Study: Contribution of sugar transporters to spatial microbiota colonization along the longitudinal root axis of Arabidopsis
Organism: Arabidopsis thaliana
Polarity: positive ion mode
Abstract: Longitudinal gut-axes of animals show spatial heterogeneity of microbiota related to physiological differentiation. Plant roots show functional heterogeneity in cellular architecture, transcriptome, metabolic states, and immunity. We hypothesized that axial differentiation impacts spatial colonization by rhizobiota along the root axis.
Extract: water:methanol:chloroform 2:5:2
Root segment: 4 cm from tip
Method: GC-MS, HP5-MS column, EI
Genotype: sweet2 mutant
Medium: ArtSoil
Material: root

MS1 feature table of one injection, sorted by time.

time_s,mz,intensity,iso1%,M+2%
442,115.0,4.7e3,-,-
442,187.1,1.4e4,-,-
442,117.0,7.4e3,-,-
442,132.0,3.6e3,-,-
443,129.0,2.5e3,-,-
444,128.0,9.1e3,-,-
445,355.1,9.2e3,36,24
445,267.0,8.6e3,26,24
445,188.1,5.3e3,-,-
445,115.0,2.0e3,-,-
445,216.0,5.0e3,-,-
445,114.0,2.3e3,-,-
445,159.0,2.1e3,-,-
447,179.1,2.9e3,-,-
447,165.0,1.8e4,15,6
447,106.0,8.2e3,-,-
447,195.1,6.5e3,21,8
447,178.0,4.2e3,-,-
447,136.0,2.1e3,-,-
447,146.0,2.2e3,-,-
447,105.0,2.1e3,-,-
450,89.0,3.9e3,-,-
450,70.1,1.4e4,-,-
450,189.0,3.7e3,22,-
451,193.0,3.3e3,20,-
451,188.1,2.7e3,-,-
451,249.0,1.3e4,27,-
451,250.9,6.0e3,21,22
451,187.1,3.6e3,-,-
451,205.0,3.2e3,-,-
451,353.1,2.5e3,-,-
451,191.0,6.5e3,22,-
451,117.0,5.3e3,-,-
452,355.0,3.7e3,-,-
452,67.0,2.0e3,-,-
453,97.1,4.8e3,-,-
453,68.0,3.0e3,-,-
453,82.0,2.4e3,-,-
453,124.0,2.2e3,-,-
453,109.1,2.8e3,-,-
